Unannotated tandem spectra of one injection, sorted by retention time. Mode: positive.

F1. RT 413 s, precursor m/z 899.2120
899.2082 100
469.0813 16
470.0789 1
841.1729 1
823.1675 1
881.2076 1
352.9932 1
882.2298 1

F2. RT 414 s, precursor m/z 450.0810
149.0244 100
352.9965 95
207.0639 63
411.0379 38
208.0688 24
297.0405 21
354.0032 14
204.9789 10
160.0741 10
150.0258 9
189.0524 9
160.0818 8
209.0709 8
412.0506 8

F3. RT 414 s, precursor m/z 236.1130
221.1199 100
220.1142 9
222.1265 9
208.1061 3

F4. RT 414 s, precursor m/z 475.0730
417.0580 100
229.0497 70
269.0389 30
266.1159 18
373.0690 18
359.0190 17
184.1723 15
418.0536 14
265.1025 13
251.0313 9
270.0447 8
353.0141 8
171.0051 8
207.0764 7

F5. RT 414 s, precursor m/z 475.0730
229.0506 100
417.0548 68
417.0724 61
251.0390 42
265.1039 36
269.0408 26
207.0626 23
171.0010 21
251.0251 21
359.0044 20
418.0640 20
268.2150 19
359.0229 19
265.1187 19

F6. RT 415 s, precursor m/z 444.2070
99.0427 100
413.2567 79
263.1216 63
128.0761 60
123.0799 57
130.0671 53
197.0959 53
130.0562 50
375.2080 47
256.0991 45
111.0801 44
385.2075 44
201.0679 43
416.2176 42

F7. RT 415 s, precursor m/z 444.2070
143.0997 100
160.0772 78
383.1168 74
322.1848 61
341.1096 58
367.1948 48
341.1238 43
303.0291 42
383.1039 42
383.1400 41
231.1468 41
143.1084 40
247.1040 40
420.2448 38

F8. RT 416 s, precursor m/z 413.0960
297.0396 100
149.0233 66
189.0547 43
355.0810 27
207.0656 15
298.0428 12
356.0866 4
190.0585 3

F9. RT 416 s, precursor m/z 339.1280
211.0918 100
257.1427 93
211.1023 44
112.0451 35
257.1278 35
135.0808 28
95.0897 25
239.1565 22
117.0624 21
124.0422 20
206.0369 20
109.0379 19
113.0161 19
113.0236 19

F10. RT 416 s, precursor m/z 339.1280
211.0914 100
219.1045 47
112.0431 47
124.0453 39
253.1020 30
93.0699 26
181.1081 26
224.0718 26
69.0317 25
279.1682 25
147.0796 24
202.1098 23
229.1015 23
158.0609 22

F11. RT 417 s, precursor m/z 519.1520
281.1055 100
311.1174 47
457.1377 43
282.1119 31
199.0206 17
280.0979 15
458.1485 12
328.0799 8
200.0311 7
328.0923 5
183.0258 4
312.1252 4
330.0906 3
197.0416 3

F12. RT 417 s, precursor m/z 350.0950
144.0810 100
130.0647 86
172.0749 83
142.0670 83
212.0728 70
143.0714 60
170.0613 46
174.0915 39
160.0765 38
154.0666 38
145.0553 34
173.0834 29
200.0691 25
184.0738 24

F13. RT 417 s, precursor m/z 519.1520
281.1049 100
311.1160 47
457.1389 38
282.1120 28
280.0982 26
199.0229 25
312.1217 12
458.1419 11
328.0816 10
200.0301 7
154.0289 6
268.1006 6
330.0988 4
420.0648 3

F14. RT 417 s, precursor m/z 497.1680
160.0759 100
145.0521 14
200.0717 11
161.0798 7
258.1140 7
257.1076 5
289.1338 4
172.0761 4
117.0586 4
319.1063 4

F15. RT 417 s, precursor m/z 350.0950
130.0668 100
142.0651 89
144.0796 71
212.0705 59
172.0766 57
143.0735 47
168.0816 35
145.0520 29
170.0600 26
154.0668 26
200.0739 24
184.0784 22
174.0885 21
144.0882 21

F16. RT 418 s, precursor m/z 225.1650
143.1183 100
83.0858 62
100.1123 33
61.0398 27
55.0551 11
105.0355 4
101.1156 4
144.1225 3
84.0926 3

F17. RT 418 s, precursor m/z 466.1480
258.1155 100
257.1080 82
259.1205 20
289.1345 16
435.1546 6
160.0747 5

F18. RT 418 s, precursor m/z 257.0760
230.0865 100
255.1015 94
155.0664 86
255.0888 84
200.1472 65
229.1793 64
228.1783 63
211.0543 63
146.1017 62
228.1678 61
240.1701 55
203.0905 55
211.1320 55
172.1234 53

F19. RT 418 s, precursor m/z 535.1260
327.0946 100
527.4143 77
328.0982 68
298.0867 53
160.0795 39
296.0723 34
473.1390 23
82.0779 22
120.0819 22
205.1342 21
428.3446 20
469.2574 19
360.2248 18
152.1124 17

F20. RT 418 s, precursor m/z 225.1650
143.1179 100
83.0860 77
100.1124 44
61.0398 21
55.0548 12
144.1226 5

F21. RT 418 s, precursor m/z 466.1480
258.1139 100
257.1078 76
289.1375 11
160.0822 10
259.1192 9
435.1530 8
290.1407 6
385.1424 5
256.0981 4
256.1096 4
146.0623 4
435.1723 3
320.1255 3
385.1559 3

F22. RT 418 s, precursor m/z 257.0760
255.0944 100
211.0509 84
230.1055 78
172.1088 70
229.1246 69
130.0636 55
228.1734 50
200.1400 44
202.1632 43
178.0866 41
240.1843 39
215.0777 36
229.0664 35
227.1661 32

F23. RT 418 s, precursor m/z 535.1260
327.0921 100
464.2858 56
489.2195 25
143.0579 22
327.1081 22
297.0862 22
428.7208 20
160.0815 20
303.2141 20
114.0900 19
184.0751 18
515.1309 18
293.2386 18
474.1643 18

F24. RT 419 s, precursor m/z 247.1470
124.0872 100
95.0877 52
205.0886 47
122.1018 37
128.0505 36
124.1019 35
220.0793 35
219.0808 33
148.0852 29
233.0825 27
219.1001 24
142.0695 23
148.1207 23
233.1161 21

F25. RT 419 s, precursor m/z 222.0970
207.1064 100
206.0989 19
208.1078 11
165.0684 11
220.1124 10
192.0776 7
191.0738 7
208.1009 6
165.0790 6
194.1050 5
91.0544 5
121.1001 4
105.0340 4
179.0884 4

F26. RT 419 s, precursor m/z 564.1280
229.0484 100
207.0675 61
149.0241 16
208.0677 5
376.1371 5
230.0530 4
375.7748 4
318.0934 3
208.0791 3

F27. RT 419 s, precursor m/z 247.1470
105.0723 100
219.0949 78
119.0843 64
91.0546 47
232.1163 41
204.0778 38
91.0593 37
233.1256 36
117.0714 35
102.0375 34
152.0370 32
206.1009 31
107.0794 28
218.1899 27

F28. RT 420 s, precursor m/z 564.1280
229.0477 100
207.0677 29
229.0600 27
171.0145 11
463.3566 11
230.0477 9
149.0223 8
313.1115 7
265.1101 7
412.2691 7
318.1059 7
436.2031 6
288.0710 6
318.0903 6

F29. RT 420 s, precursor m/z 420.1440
358.1335 100
389.1516 43
359.1375 17
390.1567 10

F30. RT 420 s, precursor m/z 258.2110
198.2214 100
243.0976 40
172.1151 32
198.2346 26
131.0863 21
243.1990 19
201.1509 14
199.2283 14
240.1793 14
241.1513 12
131.0790 12
216.0571 11
230.1039 11
204.0816 11

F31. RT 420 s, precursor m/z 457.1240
341.0673 100
193.0518 49
189.0564 39
207.0650 17
297.0412 16
342.0716 15
149.0270 13
149.0196 10
233.0826 7
222.1266 5
411.2868 4
399.0985 4
247.1066 4
211.1123 3

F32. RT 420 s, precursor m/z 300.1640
135.0805 100
172.0759 61
107.0489 33
158.0681 8
129.0684 7
136.0860 7
282.2370 5
285.0991 4
91.0583 4
144.0795 3
77.0435 3
129.0747 3

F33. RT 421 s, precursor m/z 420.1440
358.1339 100
389.1530 40
359.1376 15
390.1567 11

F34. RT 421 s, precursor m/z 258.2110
198.2198 100
200.1428 17
198.2350 15
57.0669 13
214.1652 11
147.1067 11
180.0981 11
130.0659 10
203.0708 10
79.0560 9
143.0836 9
169.1063 9
215.0647 9
244.1260 9

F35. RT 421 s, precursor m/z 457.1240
341.0647 100
149.0222 38
193.0489 27
189.0538 27
207.0654 26
189.0634 19
342.0797 18
297.0422 12
233.0856 11
149.0293 10
234.0942 10
251.0894 9
297.0327 9
399.1100 9

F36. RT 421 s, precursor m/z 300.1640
135.0811 100
172.0749 33
172.0855 18
107.0491 15
129.0706 4
282.2258 4
173.0805 3
186.1837 3

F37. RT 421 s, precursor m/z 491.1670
429.1495 100
281.1054 60
282.1106 54
430.1486 44
429.1361 37
429.1662 34
335.1468 28
370.2117 25
207.0682 25
341.0779 23
300.1117 22
312.1217 22
160.0755 21
409.2208 20

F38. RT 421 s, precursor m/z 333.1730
204.9898 100
316.3145 56
304.9573 55
271.0946 54
146.0666 36
275.1346 34
277.1080 33
293.1638 31
273.1098 31
301.0921 31
175.1111 30
74.9796 29
269.1957 29
272.1834 29

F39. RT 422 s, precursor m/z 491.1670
429.1493 100
281.1187 90
281.1003 82
429.1351 73
461.1587 42
460.1601 37
430.1407 37
127.0433 31
282.1121 31
89.0635 28
300.0811 23
160.0783 23
399.1150 21
282.0980 19

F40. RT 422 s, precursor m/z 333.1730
333.1691 100
315.1922 20
247.1133 10
221.1625 10
252.1482 9
151.1072 9
260.0495 8
147.1225 8
124.0746 8
292.1276 7
108.0851 7
291.1529 6
288.1056 6
120.0873 6

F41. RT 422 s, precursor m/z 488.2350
149.0248 100
196.0961 86
207.0658 72
160.0728 61
470.3036 55
160.0794 49
99.0430 45
265.1116 45
266.2120 42
340.1095 40
188.0710 31
402.0681 31
229.0858 30
133.0789 30

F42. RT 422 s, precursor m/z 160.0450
117.0582 100
129.0574 37
102.0470 26
90.0469 20
145.0533 14
89.0384 11
128.0518 10
90.0532 9
118.0574 9
90.0412 6
91.0507 5
89.0436 5
116.0532 5
144.0449 4

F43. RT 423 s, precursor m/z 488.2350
339.1153 100
182.1601 59
459.1996 58
347.1066 57
341.1160 56
160.0766 55
89.0316 47
99.0472 46
207.0750 46
456.2238 44
458.1622 44
207.0627 44
406.2331 43
215.1141 41

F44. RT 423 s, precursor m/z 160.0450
117.0576 100
129.0568 30
102.0465 29
145.0557 16
89.0387 16
90.0464 12
129.0640 11
144.0438 10
90.0509 8
145.0466 7
128.0537 6
130.0631 6
101.0405 6
118.0696 5

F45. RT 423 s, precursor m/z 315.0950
231.0917 100
286.0979 48
259.1104 17
272.1196 16
232.0969 14
256.1009 7
287.1000 7
258.1028 7
255.0925 6
243.0928 5
259.1214 4
260.1179 4
257.0978 4

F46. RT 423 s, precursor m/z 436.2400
188.1056 100
366.1871 45
127.0364 28
111.0407 23
367.1973 13
156.0761 12
127.0488 7
111.0502 5
263.1454 5
242.1388 4
220.1829 4
128.0448 3
160.0798 3
189.1119 3

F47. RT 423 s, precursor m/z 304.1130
160.0765 100
243.0875 80
272.0908 61
145.0541 46
142.0649 37
130.0658 37
124.0372 36
273.0950 34
255.0905 33
273.1205 32
272.1287 31
231.0927 29
245.1128 25
170.0642 24

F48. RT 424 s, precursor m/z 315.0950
231.0926 100
286.0977 46
259.1110 16
272.1207 15
232.0970 11
258.1015 7
287.1023 6
243.0923 5
255.0932 5
256.0989 5
298.1034 3
270.1045 3

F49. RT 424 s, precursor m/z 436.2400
188.1079 100
366.1859 61
127.0368 39
189.1155 29
366.1977 20
367.1951 14
160.0782 10
263.1597 10
111.0406 9
259.1270 7
128.0453 7
219.1776 6
258.1234 5
419.2488 5

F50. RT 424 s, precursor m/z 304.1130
243.0929 100
243.1017 45
145.0526 44
159.0700 41
142.0634 40
117.0656 38
273.0911 35
154.0705 31
224.0780 29
245.1086 29
221.0920 26
272.0806 26
216.1929 25
143.0653 22

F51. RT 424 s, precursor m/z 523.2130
144.0805 100
257.1086 84
160.0768 68
288.1241 57
217.0972 39
386.1617 17
258.1158 14
256.1038 12
289.1297 12
255.0935 11
269.1057 10
171.0925 10
319.1396 9
387.1700 7

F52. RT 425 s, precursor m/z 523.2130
257.1082 100
144.0819 92
288.1278 67
160.0758 52
217.0991 40
386.1689 28
256.1036 17
171.0946 16
289.1296 14
145.0798 9
387.1723 8
319.1480 8
145.0862 7
271.1304 7

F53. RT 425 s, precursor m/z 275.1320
243.0907 100
105.0772 52
217.0958 52
160.1285 40
260.1004 39
229.1090 36
259.0889 33
159.1275 31
189.1698 28
216.0792 28
129.0723 28
215.0888 27
136.1248 25
193.0684 24

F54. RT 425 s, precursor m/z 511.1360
265.1076 100
207.0658 23
266.1108 7
149.0236 4

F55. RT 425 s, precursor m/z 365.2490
307.2728 100
240.2338 96
262.2187 51
126.0506 27
277.1912 17
126.0556 16
156.0511 10
308.2687 9
246.1227 9
325.1638 9
265.1505 9
266.1015 8
263.2170 8
275.0872 8

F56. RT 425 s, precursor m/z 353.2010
307.2230 100
308.2317 19
137.0613 16
267.1352 15
274.1844 14
102.0914 14
222.1521 13
117.0556 12
248.0678 12
265.1807 11
291.2405 11
230.1626 11
164.8723 10
221.1239 10

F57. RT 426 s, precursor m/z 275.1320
243.0929 100
135.0855 57
261.1041 51
91.0566 49
228.1178 44
243.1061 42
171.1230 37
173.1366 34
115.0265 33
105.0761 32
217.1839 31
216.0969 30
105.0680 25
137.0355 25

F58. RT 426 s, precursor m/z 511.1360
265.1079 100
207.0671 16
266.1090 7
99.0461 5
160.0757 5
453.1163 4

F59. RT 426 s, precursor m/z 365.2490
307.2741 100
240.2340 82
126.0492 23
126.0602 16
195.0778 15
105.0737 12
284.1183 10
265.1479 9
277.0984 9
262.2155 8
348.1562 8
123.0801 8
309.1780 8
283.1908 8

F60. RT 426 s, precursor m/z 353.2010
307.2232 100
307.2448 26
308.2260 20
335.2070 20
348.1696 16
291.2275 16
203.0863 14
335.2313 14
93.0745 12
181.0874 9
151.0633 8
289.1202 8
339.1500 8
279.1575 8

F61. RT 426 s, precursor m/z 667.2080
636.2026 100
637.2057 41
474.1497 37
475.1542 12
505.1695 7
358.1012 4

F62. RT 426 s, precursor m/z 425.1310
364.1839 100
305.1413 94
114.0984 86
339.1631 85
196.0832 82
105.0402 80
229.1155 74
157.1009 54
151.1054 50
117.0717 48
130.0671 46
282.0273 45
344.0450 42
260.1684 41

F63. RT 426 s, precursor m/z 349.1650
167.0605 100
322.1394 52
349.1690 48
261.1838 36
195.0605 33
208.1177 25
167.0719 24
262.1906 21
289.1530 21
185.0813 18
290.1530 17
291.1566 15
287.1127 15
309.1353 14

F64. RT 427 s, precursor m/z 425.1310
425.1373 100
321.1871 69
385.1365 56
305.1457 51
211.1615 47
113.0256 46
135.0512 45
278.1728 45
225.1653 44
229.1898 41
394.2163 40
112.1107 40
123.1252 40
384.2270 39

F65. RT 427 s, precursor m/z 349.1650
167.0616 100
322.1350 42
261.1820 21
280.1745 15
349.1609 14
321.1275 11
107.0554 11
249.1291 10
158.0645 9
332.2462 9
215.1416 9
219.1215 9
262.1557 9
221.1267 9

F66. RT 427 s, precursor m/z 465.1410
160.0761 100
145.0530 16
434.1494 14
257.1072 12
256.1008 8
287.1227 8
146.0598 7
258.1115 7
243.0901 6
260.0901 6
130.0658 6
260.1028 5
128.0503 5
259.0879 4

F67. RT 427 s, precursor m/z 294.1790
137.0611 100
81.0693 10
133.1004 9
95.0882 8
135.1141 8
147.1169 7
235.0920 7
121.0962 6
238.1653 5
123.0803 5
99.0433 5
123.0716 5
154.0594 5
236.1407 5

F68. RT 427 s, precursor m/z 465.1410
160.0770 100
145.0537 18
257.1093 15
434.1484 13
287.1177 11
256.0981 11
243.0960 10
260.0958 9
146.0580 7
130.0672 6
128.0504 6
117.0567 6
258.1152 6
435.1551 4

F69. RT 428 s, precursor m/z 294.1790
137.0610 100
238.1588 27
81.0719 14
279.1889 13
149.0295 11
252.1733 11
79.0541 11
157.1021 10
133.0998 10
233.0835 10
145.1013 10
109.0682 9
210.1273 9
236.1541 8

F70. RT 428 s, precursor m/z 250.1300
235.1352 100
236.1418 27
222.1273 21
220.1120 13
234.1273 5
208.1102 5
194.1216 4
221.1205 4
233.1708 3
67.0550 3
123.0778 3
177.0922 3

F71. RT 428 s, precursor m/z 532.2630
207.0760 100
318.2456 84
245.1169 82
344.2658 72
429.1392 72
473.2336 69
184.0758 62
432.7644 62
491.2300 60
104.1096 58
225.0912 56
455.2250 55
300.1036 50
217.1042 50

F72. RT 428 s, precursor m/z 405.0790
160.0771 100
275.0792 91
365.1929 76
247.0959 73
188.0753 70
170.0249 51
374.0846 46
285.0604 46
369.2170 46
157.0546 38
196.0375 36
247.0839 36
158.0653 36
197.0417 35

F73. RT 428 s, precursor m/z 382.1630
219.0900 100
233.1119 99
235.1249 97
240.1978 96
234.1184 80
220.1000 59
351.1859 51
351.1644 45
350.1763 28
222.1174 27
235.1152 27
241.2109 26
209.1067 24
341.1812 24

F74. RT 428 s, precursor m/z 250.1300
235.1353 100
236.1432 11
222.1219 7
234.1288 7
220.1123 7
221.1158 6
233.1486 4
222.1323 4

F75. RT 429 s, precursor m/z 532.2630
429.1566 100
460.1639 85
202.0986 72
133.0964 68
184.0777 67
312.1590 54
356.1376 51
515.2748 46
415.1139 45
212.1743 45
373.2395 45
384.1981 44
431.1214 43
113.1037 40

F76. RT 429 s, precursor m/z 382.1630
240.1960 100
241.1989 22
233.1087 20
140.1067 19
219.1018 14
351.1764 13
235.1212 12
323.1533 10
259.0950 10
337.1484 10
158.1236 10
219.0860 8
337.1940 8
130.0700 8

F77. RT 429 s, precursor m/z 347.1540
289.1442 100
83.0892 52
191.0672 48
237.0731 47
329.1028 47
255.2441 45
271.1326 39
123.0824 37
91.0509 36
218.9857 35
256.1014 34
306.1709 31
107.0832 28
304.0894 28

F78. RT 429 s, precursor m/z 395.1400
104.1057 100
104.1108 35
157.1217 17
101.0212 16
129.0696 15
160.0743 14
255.0984 14
293.2129 12
214.1295 11
223.1379 11
185.0445 10
253.1678 10
240.1637 9
296.1683 8

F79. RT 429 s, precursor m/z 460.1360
171.0244 100
429.1489 97
171.0316 92
300.0951 66
379.1262 59
301.0992 56
301.0886 52
429.1324 39
300.0788 38
247.0955 35
268.0991 35
319.2790 35
299.0872 28
196.2117 27

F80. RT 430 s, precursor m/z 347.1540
289.1406 100
250.1992 69
265.1320 45
210.0544 44
182.1247 42
119.0876 41
290.1492 41
222.1778 39
159.1322 38
227.1491 33
168.9964 32
109.1036 30
246.1804 29
249.1409 29

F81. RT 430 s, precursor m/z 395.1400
104.1144 100
104.1044 44
142.9483 36
308.1533 35
291.1496 32
265.1752 31
119.0937 29
273.1642 27
179.0764 26
223.1399 26
257.1262 26
128.0650 25
255.0956 25
100.1103 25

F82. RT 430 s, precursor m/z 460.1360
171.0347 100
247.1027 91
269.1109 88
300.0905 86
301.0970 64
160.0779 51
379.1283 50
340.1596 48
430.1386 47
429.1549 45
443.2645 41
430.1591 39
407.2506 37
399.1745 33

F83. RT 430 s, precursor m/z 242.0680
227.0774 100
199.1412 55
209.1281 35
216.0842 31
185.1218 27
213.0753 26
226.0836 20
186.1261 19
210.1212 17
226.0732 15
226.1518 14
224.1445 12
208.1179 12
227.1657 11

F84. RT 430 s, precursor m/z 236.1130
221.1221 100
208.1099 9
222.1180 7
222.1305 5

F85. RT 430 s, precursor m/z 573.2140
442.0621 100
160.0734 79
373.0969 70
515.2195 69
289.0458 66
166.1339 65
402.1398 62
312.1644 61
525.9752 57
441.2457 55
261.1404 53
212.1746 52
296.0301 51
220.1017 48

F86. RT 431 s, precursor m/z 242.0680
227.0823 100
199.1372 51
226.0708 32
213.0774 31
209.1315 29
227.0716 26
226.0879 20
186.1273 19
161.0734 13
185.1198 13
225.1488 13
158.0990 12
224.1372 12
228.0786 12

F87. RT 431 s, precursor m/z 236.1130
221.1203 100
222.1181 8
208.1157 5
220.1045 4
206.0984 3

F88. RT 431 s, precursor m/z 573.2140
160.0762 100
130.0798 55
245.0766 52
515.2456 50
183.1228 47
482.1954 30
440.2493 30
462.1917 28
181.1198 28
325.2061 28
414.1581 28
559.9305 28
445.1674 27
114.0916 27

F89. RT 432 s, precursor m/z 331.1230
287.1246 100
287.1114 93
273.1047 79
259.1317 77
274.1111 72
315.1033 53
300.0925 45
258.1152 42
117.0627 35
243.0923 31
291.1578 27
257.1209 27
300.1106 25
97.0699 24

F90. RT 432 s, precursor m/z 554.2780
299.1290 100
437.2466 32
133.0912 27
449.2179 27
133.0825 25
135.0812 25
229.0453 20
344.1735 20
193.1024 18
349.1764 18
418.2800 18
310.1962 17
393.2472 17
545.7772 17

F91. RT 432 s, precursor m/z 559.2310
199.0224 100
488.1507 43
328.0799 38
457.1409 30
212.0270 21
328.0906 13
160.0725 10
301.1084 10
359.1601 10
85.0322 8
283.1355 7
209.1721 7
269.1124 6
501.2937 6

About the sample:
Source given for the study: cover crops
Preparation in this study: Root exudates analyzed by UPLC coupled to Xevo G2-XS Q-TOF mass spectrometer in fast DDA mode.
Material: root exudate
Title: CoverCrop RootExudates LCMS/MS DDA
Accession: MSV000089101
